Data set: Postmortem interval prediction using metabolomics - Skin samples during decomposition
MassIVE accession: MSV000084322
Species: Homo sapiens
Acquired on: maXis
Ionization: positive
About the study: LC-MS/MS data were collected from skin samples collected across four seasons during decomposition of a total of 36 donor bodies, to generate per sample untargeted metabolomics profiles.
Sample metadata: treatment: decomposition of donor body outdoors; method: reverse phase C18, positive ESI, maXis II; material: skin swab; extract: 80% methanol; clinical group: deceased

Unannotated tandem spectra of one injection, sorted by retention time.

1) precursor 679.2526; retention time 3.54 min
mz,intensity
243.094,2
335.187,5
337.107,52
338.113,6
339.118,2
363.126,2
365.037,5
365.137,100
366.073,3
366.142,30
367.140,6
367.206,3

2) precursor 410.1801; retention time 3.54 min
mz,intensity
109.069,15
119.049,12
121.069,10
125.060,14
139.069,15
143.081,14
162.035,12
177.088,12
182.911,11
185.113,13
203.147,11
221.045,12
222.076,13
237.075,12
240.076,12
264.021,12
271.950,11
275.116,14
280.143,11
285.053,10
297.999,12
338.209,10
375.258,12
393.199,11
393.235,12
393.281,11
408.189,14
410.182,100

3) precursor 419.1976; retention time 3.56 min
mz,intensity
139.039,9
141.048,10
159.050,8
164.075,8
184.052,8
193.047,8
194.100,9
226.059,12
233.035,11
233.078,100
241.135,10
245.139,19
247.085,10
249.134,11
250.047,14
261.109,9
265.114,8
265.155,10
283.181,16
286.170,8
297.053,8
351.202,10
365.879,10
384.071,9
385.130,8
391.154,9
399.215,12
399.285,10

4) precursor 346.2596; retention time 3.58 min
mz,intensity
121.106,3
137.097,4
154.126,3
155.108,3
157.094,4
158.134,4
160.138,6
163.080,13
164.044,3
164.085,6
173.120,8
179.140,3
184.121,4
196.128,3
200.173,3
208.109,4
232.164,7
244.158,4
293.209,7
297.203,3
304.052,3
309.204,3
311.180,5
311.218,4
314.126,3
328.180,3
330.167,4
346.263,100

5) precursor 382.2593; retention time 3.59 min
mz,intensity
121.102,3
163.038,4
183.049,3
215.064,4
233.136,3
236.096,3
247.119,3
248.169,5
261.105,6
262.215,6
265.155,3
279.077,3
282.180,5
290.154,5
290.190,9
290.216,24
291.103,4
291.211,7
292.201,4
298.118,4
324.128,3
331.187,4
331.211,4
366.270,3
380.162,4
380.214,6
380.247,5
382.259,100

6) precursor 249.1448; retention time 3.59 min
mz,intensity
100.109,64
102.967,20
105.032,75
129.057,66
141.121,54
163.037,33
179.114,60
184.007,38
189.122,52
191.126,29
205.046,91
207.102,100
216.027,64
219.086,58
225.109,26
225.973,13
227.020,51
230.990,74
231.125,34
238.034,31

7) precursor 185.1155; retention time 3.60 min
mz,intensity
95.011,8
98.065,16
109.067,26
111.079,17
145.108,12
163.096,14
163.115,22
167.108,11
181.130,18
185.112,100

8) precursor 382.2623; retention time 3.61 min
mz,intensity
91.048,12
101.101,9
147.119,13
158.064,11
171.062,8
173.097,9
225.127,12
233.126,8
237.074,10
239.142,10
255.032,8
255.179,13
257.160,14
261.161,12
267.145,18
274.200,9
275.044,9
279.036,9
290.213,10
291.114,10
293.103,10
293.199,8
299.170,10
308.232,16
311.202,9
327.188,9
331.214,13
382.257,100

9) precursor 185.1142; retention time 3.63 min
mz,intensity
81.069,7
121.103,18
126.063,7
127.062,26
137.078,14
156.142,17
163.116,30
167.125,11
181.120,12
185.113,100

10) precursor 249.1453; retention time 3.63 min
mz,intensity
129.077,97
175.116,88
191.137,43
195.108,94
197.016,68
198.018,100
231.142,51
237.110,61

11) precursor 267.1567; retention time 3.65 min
mz,intensity
95.086,6
171.122,5
186.123,6
189.106,4
200.110,7
206.104,5
208.924,9
209.129,7
221.123,8
231.120,7
240.153,4
249.092,15
249.152,8
253.078,6
261.094,3
265.082,6
267.155,100

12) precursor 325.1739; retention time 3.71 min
mz,intensity
99.047,33
109.045,62
159.117,25
161.098,27
213.095,26
217.109,27
228.024,28
228.071,26
236.099,26
243.106,26
247.058,49
247.086,45
262.059,35
262.096,100
264.109,28
265.257,28
271.221,26
274.100,33
289.184,49
291.202,33
305.211,26
307.147,26
307.180,27
309.169,42
309.200,28
315.130,34
323.121,33
323.169,27

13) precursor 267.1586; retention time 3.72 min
mz,intensity
95.054,70
105.024,59
109.065,100
145.127,47
155.108,54
169.990,43
180.103,36
203.090,62
208.049,89
221.107,59
241.100,32
245.118,44
247.074,44
249.117,43
249.153,55
249.198,57
251.128,39
256.038,46
265.040,30
265.095,57
265.140,44

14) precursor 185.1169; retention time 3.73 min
mz,intensity
85.026,10
99.055,9
145.101,5
149.136,12
163.115,10
164.110,8
167.102,16
167.143,13
185.114,100

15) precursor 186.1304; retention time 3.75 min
mz,intensity
85.023,51
127.097,70
141.118,48
145.088,51
153.089,37
161.965,17
163.071,63
163.115,100
164.090,60
181.111,46
181.128,64
182.096,53

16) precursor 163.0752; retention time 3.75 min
mz,intensity
105.031,51
163.075,100

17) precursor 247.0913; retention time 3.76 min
mz,intensity
93.070,45
109.071,45
123.077,73
127.107,89
131.057,62
167.143,50
172.084,82
173.115,46
183.053,91
195.139,73
229.127,100
230.085,34
245.086,65
245.150,27

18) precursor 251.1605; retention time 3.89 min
mz,intensity
93.070,7
95.048,7
133.109,6
170.034,4
177.096,8
178.121,11
186.101,5
191.111,3
193.119,3
208.968,6
215.015,3
225.068,7
230.000,7
232.994,4
233.100,6
235.104,8
249.138,3
249.170,6
251.164,100

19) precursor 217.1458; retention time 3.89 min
mz,intensity
105.025,9
111.086,7
153.132,7
154.129,8
160.994,30
165.096,13
199.119,9
199.132,12
203.072,6
207.024,5
215.023,7
217.147,100

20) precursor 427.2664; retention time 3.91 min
mz,intensity
126.098,3
163.039,3
165.091,3
183.064,3
183.099,4
185.055,2
193.076,3
215.016,3
218.080,4
227.128,4
233.092,2
267.167,5
271.139,3
276.201,4
291.184,3
301.066,3
307.109,3
328.122,4
335.188,3
375.190,3
391.225,2
396.177,3
407.211,3
411.191,3
411.236,3
425.084,3
425.216,13
427.270,100

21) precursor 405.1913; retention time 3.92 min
mz,intensity
107.089,18
162.064,18
163.073,18
167.058,23
184.165,19
191.076,15
192.086,20
217.133,18
230.144,20
239.123,15
245.057,20
245.132,20
256.941,19
261.101,37
269.121,24
269.143,26
269.180,15
275.207,15
277.215,15
304.042,19
333.195,15
337.107,24
344.149,22
385.219,15
387.163,18
403.208,15
403.255,15
405.192,100

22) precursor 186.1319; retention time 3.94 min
mz,intensity
105.038,53
109.093,47
123.116,75
125.140,59
161.959,45
163.118,100
171.103,50
181.114,79

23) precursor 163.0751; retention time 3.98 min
mz,intensity
91.056,9
104.994,6
105.031,44
105.962,4
106.040,16
141.955,3
163.078,100

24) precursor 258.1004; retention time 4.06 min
mz,intensity
99.046,11
105.009,11
105.033,46
106.025,13
118.094,13
160.989,51
161.984,14
163.077,100
164.052,18
164.079,40
164.981,16
173.062,14
179.004,26
179.993,13
191.061,10
197.014,42
205.079,15
209.033,14
211.026,11
215.024,57
216.022,13
234.106,13
239.128,16
239.186,9
240.143,25
241.146,12
243.154,26
256.150,12

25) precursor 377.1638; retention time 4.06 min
mz,intensity
100.034,35
133.076,27
137.064,27
141.095,37
150.068,38
163.066,31
179.003,76
183.097,31
183.139,32
191.004,28
195.095,31
196.996,27
197.014,25
233.075,27
241.098,37
251.060,34
258.093,100
295.064,42
313.146,27
319.156,28
326.202,29
335.114,28
343.127,39
343.170,26
343.205,28
375.138,34
375.170,70
375.232,26

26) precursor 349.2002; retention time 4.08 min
mz,intensity
97.070,10
105.065,9
159.075,7
161.092,8
162.891,5
163.093,7
173.124,9
175.081,5
188.097,5
201.125,4
207.092,8
215.106,8
223.134,13
230.085,9
233.137,5
235.057,4
251.111,5
253.007,6
255.160,5
263.175,9
267.185,6
293.183,7
311.209,8
315.198,4
331.146,4
333.180,19
347.172,16
349.196,100

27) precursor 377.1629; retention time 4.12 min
mz,intensity
99.081,10
103.055,11
105.013,11
105.034,13
136.066,15
149.067,14
153.088,15
157.109,13
160.996,52
179.002,24
197.018,16
197.088,13
198.014,11
200.145,11
206.089,12
209.074,20
215.021,56
235.060,12
255.055,18
258.057,14
258.103,100
259.100,19
277.081,26
295.084,59
313.094,36
323.219,11
336.097,10
375.214,13

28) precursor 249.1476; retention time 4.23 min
mz,intensity
110.101,7
117.074,11
121.064,9
123.043,9
157.091,6
177.083,7
213.131,7
215.026,8
231.128,7
231.155,5
232.127,3
233.079,4
233.181,7
249.144,100

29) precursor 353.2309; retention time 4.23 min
mz,intensity
107.083,3
109.085,4
111.085,3
117.071,4
131.047,4
149.092,5
175.105,6
181.088,3
219.063,3
233.074,6
235.133,5
237.108,4
241.178,4
259.007,4
269.240,3
271.167,4
277.176,3
283.102,6
293.069,3
293.200,3
301.180,5
309.038,4
333.187,3
333.219,3
334.164,4
335.207,4
351.203,37
353.231,100

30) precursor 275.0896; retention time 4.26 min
mz,intensity
98.133,8
100.082,17
101.053,12
105.032,11
141.088,25
143.104,17
169.121,15
186.052,19
203.036,11
226.062,17
241.145,15
245.197,26
247.094,20
257.192,14
273.077,13
275.093,100

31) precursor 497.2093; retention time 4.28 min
mz,intensity
159.087,2
211.153,2
217.076,2
250.152,3
259.095,94
260.098,13
261.109,100
262.112,15
263.130,4
285.053,2
295.158,2
377.162,3
403.258,2
437.179,5
495.199,3
495.266,3

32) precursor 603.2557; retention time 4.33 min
mz,intensity
107.051,19
108.055,3
137.064,3
165.082,3
189.126,7
217.092,3
221.162,4
261.054,4
261.109,44
262.114,6
283.172,82
284.173,23
285.178,5
301.188,4
337.073,6
337.096,5
351.152,4
365.057,6
365.136,100
365.203,4
365.967,4
366.143,27
367.071,3
368.141,6
432.263,3
541.021,3
588.315,3
601.313,4

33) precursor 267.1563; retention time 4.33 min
mz,intensity
107.079,6
111.007,6
135.081,12
138.096,6
163.050,8
203.124,5
215.116,4
217.121,7
233.174,5
248.152,6
249.160,9
250.161,15
267.154,100

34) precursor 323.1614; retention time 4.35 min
mz,intensity
133.066,5
156.109,6
160.982,3
165.088,3
167.080,4
173.096,5
176.153,3
197.015,5
201.098,7
208.128,5
215.025,7
216.019,5
217.059,8
227.003,4
263.233,5
277.185,3
283.036,5
287.087,6
287.168,6
289.145,3
305.098,5
305.206,5
306.201,5
307.165,3
321.118,4
321.150,6
321.186,3
323.162,100

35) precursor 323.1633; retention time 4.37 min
mz,intensity
95.083,76
113.092,85
151.042,36
165.090,64
167.087,64
167.109,56
170.111,69
173.996,61
179.053,32
183.096,75
193.080,58
197.010,44
215.026,67
244.963,68
249.113,100
259.169,68
268.136,51
283.248,69
285.034,51
286.105,87
289.180,57
293.198,33
304.156,47
305.160,83
307.186,64
320.994,60
321.161,74
321.197,71

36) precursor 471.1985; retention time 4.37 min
mz,intensity
95.093,3
183.079,3
208.113,3
227.119,3
228.068,3
233.074,23
233.947,3
234.085,2
235.149,2
259.088,3
260.086,2
260.956,4
261.110,100
262.065,3
262.113,16
263.100,4
283.022,2
324.175,3
333.190,2
337.082,3
337.110,3
345.212,3
387.222,3
411.200,2
411.262,2
443.242,3
468.212,2
469.004,2

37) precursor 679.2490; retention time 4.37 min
mz,intensity
133.105,2
193.125,2
211.125,2
235.154,2
267.106,2
285.054,2
288.204,2
289.170,2
337.103,65
338.096,7
338.114,8
339.103,3
345.140,2
351.219,10
352.207,4
353.169,3
353.242,4
365.062,6
365.135,100
365.236,3
366.041,2
366.136,29
367.146,4
367.196,5
383.165,2
471.191,2
677.362,2

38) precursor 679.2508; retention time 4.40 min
mz,intensity
239.119,2
261.117,2
335.190,3
337.105,54
338.107,10
349.194,4
351.138,3
351.213,36
352.214,9
353.229,19
365.044,2
365.135,100
366.133,16
367.141,5
367.199,3
369.192,3
677.375,2

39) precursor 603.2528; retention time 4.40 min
mz,intensity
101.062,3
177.054,3
236.162,4
247.084,3
247.936,4
261.110,29
262.077,3
262.125,5
267.117,4
275.160,3
285.097,3
291.170,3
307.190,3
309.177,3
333.158,4
337.026,4
337.082,7
337.103,8
338.109,7
361.201,4
365.021,3
365.137,100
365.188,9
366.143,12
367.211,6
383.443,3
409.055,4
600.293,6

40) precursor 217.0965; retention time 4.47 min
mz,intensity
99.079,51
105.035,71
105.135,28
109.093,75
160.939,67
160.981,78
171.103,62
175.810,26
181.085,82
188.072,72
199.133,28
202.118,100
215.016,49

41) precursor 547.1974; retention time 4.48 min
mz,intensity
110.103,2
193.122,2
203.096,2
225.068,3
225.097,3
233.075,15
234.073,3
245.032,4
261.103,5
293.181,2
307.153,3
335.187,4
335.929,2
337.105,100
338.100,16
339.104,4
344.247,2
357.247,2
369.207,2
391.246,2
501.278,2
545.261,4
545.323,4

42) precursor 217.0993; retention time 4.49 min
mz,intensity
105.017,36
105.035,100
196.977,14
196.999,49

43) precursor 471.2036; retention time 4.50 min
mz,intensity
147.120,5
222.170,4
229.197,4
231.122,3
233.076,36
234.076,6
238.100,4
239.131,6
249.150,4
251.132,4
259.148,4
261.057,7
261.108,100
261.172,4
262.105,20
281.154,4
288.121,5
297.135,4
310.155,6
365.099,5
385.187,4
434.264,5
437.179,5
468.200,7
468.407,3
469.200,9
469.233,12
469.297,6

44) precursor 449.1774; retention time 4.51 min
mz,intensity
95.089,3
169.124,2
194.093,3
203.121,2
205.084,2
227.110,2
228.151,2
233.068,2
242.153,2
245.123,4
252.132,2
259.079,2
259.141,3
261.107,5
279.166,3
322.116,2
333.095,8
334.089,4
348.109,4
375.185,2
397.202,3
429.237,3
430.215,3
433.269,3
446.254,2
447.230,8
447.284,3
449.180,100

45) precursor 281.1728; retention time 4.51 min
mz,intensity
81.073,5
95.072,5
96.094,7
105.034,6
110.090,7
126.120,5
153.087,5
165.050,6
165.084,7
167.071,5
171.915,5
177.163,9
179.112,6
180.990,6
187.118,5
211.029,5
211.056,9
211.079,12
217.119,5
220.173,6
234.131,6
234.229,6
239.087,6
263.121,5
265.136,8
274.956,7
279.142,7
281.174,100

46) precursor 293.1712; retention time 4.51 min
mz,intensity
95.040,57
95.077,41
99.076,43
99.120,55
111.079,42
133.106,47
149.063,43
159.115,48
160.949,47
161.135,43
164.069,40
175.153,65
177.165,42
183.088,100
189.160,38
197.012,58
211.052,37
215.025,39
217.078,42
223.139,58
231.216,46
235.128,52
237.083,38
239.151,42
255.080,37
275.196,72
277.217,98
291.183,38

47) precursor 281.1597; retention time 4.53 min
mz,intensity
85.094,18
106.061,19
107.018,22
108.032,14
117.071,20
135.112,15
152.070,21
164.110,18
166.044,14
171.067,15
183.066,18
185.085,23
187.113,15
188.116,15
204.095,15
205.096,15
209.150,17
211.075,100
217.164,16
223.045,17
224.070,17
225.090,18
237.127,20
239.091,17
239.111,15
242.029,24
245.193,15
247.243,16

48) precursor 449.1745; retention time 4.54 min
mz,intensity
117.055,4
121.040,5
175.095,4
197.109,4
199.004,4
210.155,4
219.061,7
227.130,5
229.077,4
231.124,4
233.083,5
241.145,4
245.157,4
255.162,5
261.075,4
281.143,4
291.118,8
304.114,4
313.133,4
317.050,4
333.063,9
333.103,10
351.187,5
423.113,6
429.251,5
447.213,15
447.313,5
449.179,100

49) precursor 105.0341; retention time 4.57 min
mz,intensity
102.269,12
105.034,100

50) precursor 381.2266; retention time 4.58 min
mz,intensity
149.063,9
163.063,14
185.116,10
195.098,8
205.088,7
226.089,9
232.098,10
238.156,6
245.159,9
257.106,12
261.194,7
267.142,10
297.140,7
304.037,8
323.195,9
333.006,7
333.209,8
335.169,6
335.219,28
339.127,7
341.095,6
341.119,7
353.224,6
361.194,7
363.138,8
379.203,14
379.231,8
381.225,100

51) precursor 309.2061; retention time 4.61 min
mz,intensity
105.036,16
105.074,16
108.091,15
135.074,25
166.075,15
175.073,17
176.120,14
181.109,13
189.110,15
201.087,16
211.073,14
212.153,17
219.135,13
221.150,13
225.104,16
229.076,13
237.107,23
239.183,14
247.198,13
255.155,13
261.990,20
267.105,13
275.183,25
275.204,48
291.194,100
293.207,22
307.145,14
307.183,29
